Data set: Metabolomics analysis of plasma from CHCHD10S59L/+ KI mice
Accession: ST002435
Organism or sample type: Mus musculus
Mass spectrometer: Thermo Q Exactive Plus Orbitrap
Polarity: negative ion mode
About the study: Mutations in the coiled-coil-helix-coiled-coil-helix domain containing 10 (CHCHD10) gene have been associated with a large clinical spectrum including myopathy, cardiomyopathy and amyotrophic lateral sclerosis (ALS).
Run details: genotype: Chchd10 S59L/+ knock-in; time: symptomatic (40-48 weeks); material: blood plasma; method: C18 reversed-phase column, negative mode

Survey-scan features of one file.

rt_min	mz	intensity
10.01	258.171	1.6e5
10.01	355.225	2.6e5
10.02	333.183	4.3e5
10.03	225.113	8.2e5
10.04	360.240	4.5e5
10.05	231.124	4.4e5
10.05	387.251	1.9e5
10.06	350.120	6.4e5
10.06	178.050	5.3e5
10.06	236.127	3.4e5
10.06	199.097	3.0e5
10.06	475.183	2.2e5
10.06	344.103	2.2e5
10.06	314.071	2.2e5
10.06	197.118	2.0e5
10.06	419.277	1.9e5
10.06	412.091	1.6e5
10.07	134.060	4.3e5
10.07	418.108	2.2e5
10.07	272.104	1.9e5
10.07	417.261	3.8e5
10.07	118.926	3.2e5
10.08	169.086	1.8e5
10.08	113.023	2.4e5
10.08	325.177	1.8e5
10.09	193.035	8.1e5
10.09	227.090	5.5e5
10.09	275.151	5.2e5
10.10	173.118	1.5e5
10.11	245.103	5.0e5
10.11	307.117	1.6e5
10.12	345.196	7.3e5
10.12	285.135	6.7e5
10.12	309.219	1.8e5
10.12	321.149	2.6e5
10.12	200.092	2.2e5
10.12	372.214	1.6e5
10.13	441.171	6.6e5
10.13	257.140	6.2e5
10.13	259.119	3.4e5
10.13	156.102	1.6e5
10.14	270.172	3.3e5
10.14	259.155	2.0e5
10.14	405.204	1.8e5
10.14	286.167	1.6e5
10.14	462.229	5.2e5
10.14	316.213	2.5e5
10.15	146.960	5.3e5
10.15	357.204	1.6e5
10.16	361.243	3.8e5
10.16	595.301	3.4e5
10.16	623.419	2.3e5
10.16	357.240	1.8e5
10.16	282.172	1.6e5
10.16	476.244	2.8e5
10.17	428.227	3.0e5
10.17	185.081	1.9e5
10.18	118.926	3.2e5
10.19	311.151	1.8e5
10.20	466.222	7.1e5
10.20	321.182	2.2e5
10.20	221.058	2.4e5
10.20	397.235	1.5e5
10.21	114.933	6.3e5
10.21	241.108	4.8e5
10.21	325.214	7.5e5
10.22	291.122	5.7e5
10.22	589.434	2.0e5
10.22	126.904	1.9e5
10.22	508.233	1.7e5
10.22	372.902	1.5e5
10.23	245.140	6.4e5
10.23	211.097	2.0e5
10.23	359.110	1.8e5
10.23	171.102	1.1e6
10.23	239.090	3.3e5
10.23	259.155	2.4e5
10.23	445.222	1.6e5
10.24	118.926	3.8e5
10.24	444.218	8.0e5
10.24	414.097	2.5e5
10.25	288.161	3.2e5
10.25	285.135	5.8e5
10.28	313.178	3.0e5
10.28	366.063	1.7e5
10.29	326.071	6.2e5
10.29	372.214	5.2e5
10.29	248.127	4.7e5
10.29	475.279	3.1e5
10.29	313.120	2.7e5
10.29	199.097	1.9e5
10.29	286.101	1.7e5
10.29	153.018	3.8e5
10.29	450.248	3.6e5
10.29	295.117	3.2e5
10.29	424.091	2.8e5
10.29	472.230	2.8e5
10.29	536.371	2.2e5
10.29	257.159	1.9e5
10.29	239.069	1.7e5
10.29	346.036	1.7e5
10.29	183.102	7.0e5
10.29	285.066	6.6e5
10.29	359.071	6.1e5
10.29	139.112	5.0e5
10.29	284.104	4.6e5
10.29	310.098	2.9e5
10.29	425.217	2.0e5
10.29	274.138	1.9e5
10.29	427.058	1.8e5
10.29	371.068	1.7e5
10.29	498.096	1.6e5
10.30	117.918	7.2e5
10.30	356.103	4.6e5
10.30	423.212	3.9e5
10.30	118.926	3.6e5
10.30	363.124	2.2e5
10.30	430.108	4.4e5
10.30	353.054	3.4e5
10.30	323.021	2.2e5
10.30	447.199	1.8e5
10.30	258.171	1.6e5
10.31	207.051	3.6e5
10.31	203.117	2.6e5
10.32	413.267	3.6e5
10.32	61.987	3.1e5
10.33	321.182	2.7e5
10.33	419.186	1.5e5
10.33	329.161	1.8e5
10.33	439.244	2.5e5
10.33	168.989	1.6e5
10.34	241.106	4.2e5
10.34	334.012	1.7e5
10.35	253.145	3.2e5
10.35	299.112	1.5e5
10.35	609.317	1.7e5
10.36	257.140	4.0e5
10.36	389.183	2.8e5
10.36	291.122	5.7e5
10.37	118.926	3.5e5
10.37	271.156	3.1e5
10.37	166.087	1.7e5
10.38	333.008	1.1e6
10.38	440.277	4.0e5
10.38	425.267	3.3e5
10.38	565.062	2.4e5
10.38	324.143	2.0e5
10.38	371.055	1.8e5
10.38	609.214	6.5e5
10.38	226.122	6.3e5
10.38	531.198	6.1e5
10.38	497.075	3.9e5
10.38	242.140	3.1e5
10.38	325.050	2.8e5
10.38	419.059	2.6e5
10.38	433.030	2.4e5
10.38	603.197	2.3e5
10.38	557.201	2.1e5
10.38	325.156	2.0e5
10.38	399.203	1.8e5
10.38	559.045	1.5e5
10.38	373.056	3.7e5
10.38	671.185	3.1e5
10.38	157.086	3.0e5
10.39	357.240	9.9e5
10.39	367.224	3.6e5
10.39	182.118	2.5e5
10.39	370.224	2.3e5
10.39	343.213	1.9e5
10.39	117.918	6.9e5
10.39	433.293	4.4e5
10.39	118.926	4.2e5
10.39	351.071	3.9e5
10.39	355.083	3.3e5
10.39	309.087	3.0e5
10.39	383.208	2.2e5
10.39	498.097	1.6e5
10.39	253.106	1.6e5
10.39	533.195	1.5e5
10.40	491.058	7.2e5
10.40	401.266	3.2e5
10.40	283.083	2.4e5
10.40	424.074	1.9e5
10.40	441.043	1.7e5
10.40	447.046	1.5e5
10.40	405.206	1.5e5
10.40	519.239	1.8e5
10.40	377.074	1.7e5
10.41	496.100	5.5e5
10.41	385.224	2.4e5
10.41	126.904	2.1e5
10.41	296.187	1.6e5
10.42	487.213	1.6e5
10.42	273.135	7.3e5
10.42	254.140	7.3e5
10.42	428.206	2.8e5
10.43	207.012	5.2e5
10.43	141.091	2.5e5
10.44	242.176	3.9e5
10.44	363.019	1.6e5
